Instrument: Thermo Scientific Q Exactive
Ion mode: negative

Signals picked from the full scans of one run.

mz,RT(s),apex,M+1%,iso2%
377.236,144,4.5e5,-,-
329.059,144,3.3e5,-,-
234.158,144,3.1e5,-,-
249.185,144,2.9e5,-,-
446.327,144,2.7e5,-,-
76.970,144,2.6e5,-,-
268.997,144,2.6e5,-,-
276.029,144,2.2e5,-,-
303.607,144,1.9e5,-,-
256.105,144,4.8e5,-,-
189.165,144,4.5e5,-,-
100.004,144,3.6e5,-,-
317.249,144,3.1e5,-,-
122.975,144,2.6e5,-,-
626.270,144,2.3e5,-,-
138.056,144,2.1e5,-,-
276.204,144,1.9e5,-,-
236.173,145,6.2e5,-,-
557.457,145,5.0e5,45,-
341.269,145,4.3e5,-,-
163.040,145,4.0e5,-,-
290.119,145,3.7e5,-,-
393.241,145,3.7e5,-,-
582.460,145,3.0e5,-,-
487.341,145,2.8e5,-,-
327.420,145,2.7e5,-,-
381.058,145,2.4e5,-,-
417.266,145,2.1e5,-,-
282.403,145,1.9e5,-,-
351.220,145,1.0e6,-,-
280.138,145,8.1e5,-,-
339.253,145,4.6e5,-,-
578.245,145,4.4e5,-,-
280.388,145,4.4e5,-,-
366.210,145,3.2e5,-,-
247.170,145,2.8e5,-,-
533.456,145,2.5e5,-,-
300.619,145,1.8e5,-,-
349.167,145,1.7e5,-,-
404.150,145,2.1e5,-,-
272.169,145,1.9e5,-,-
529.282,145,1.8e5,-,-
265.217,146,2.1e5,-,-
256.132,146,1.7e5,-,-
512.476,146,1.1e6,-,-
275.201,146,8.2e5,-,-
448.137,146,7.3e5,-,-
281.396,146,6.3e5,-,-
303.398,146,4.8e5,-,-
357.149,146,4.6e5,-,-
316.257,146,4.2e5,-,-
352.224,146,2.9e5,-,-
271.228,146,2.5e5,-,-
154.014,146,2.2e5,-,-
399.089,146,2.2e5,-,-
281.124,146,2.1e5,-,-
249.150,146,2.0e5,-,-
457.331,146,2.0e5,-,-
151.040,146,2.0e5,-,-
525.488,146,1.9e5,-,-
545.314,146,3.3e5,-,-
284.423,146,3.1e5,-,-
239.201,146,2.5e5,-,-
271.255,146,1.9e5,-,-
473.257,146,1.6e5,-,-
595.272,146,1.5e5,-,-
263.201,146,1.5e5,-,-
279.088,147,9.6e5,22,-
283.115,147,9.0e5,-,-
509.456,147,2.2e5,-,-
281.060,147,2.1e5,-,-
277.181,147,1.5e5,-,-
418.296,147,1.5e5,-,-
281.100,147,4.9e5,-,-
485.326,147,2.0e5,-,-
483.441,147,1.9e5,-,-
367.166,147,1.9e5,-,-
501.215,147,1.9e5,-,-
149.024,147,1.8e5,-,-
143.071,147,1.6e5,-,-
313.237,147,1.5e5,-,-
79.957,147,1.4e5,-,-
217.976,147,1.4e5,-,-
224.997,147,1.3e5,-,-
251.201,147,6.4e5,22,-
356.172,147,4.8e5,-,-
258.153,147,4.5e5,21,-
237.185,147,4.0e5,-,-
171.102,147,3.0e5,-,-
451.150,147,2.8e5,-,-
281.141,147,2.4e5,-,-
239.165,147,2.0e5,-,-
475.378,147,1.8e5,-,-
479.410,147,1.8e5,-,-
220.147,147,1.7e5,-,-
221.104,147,1.5e5,-,-
512.270,147,1.5e5,-,-
375.256,147,1.4e5,-,-
552.299,147,1.3e5,-,-
449.149,147,1.3e5,-,-
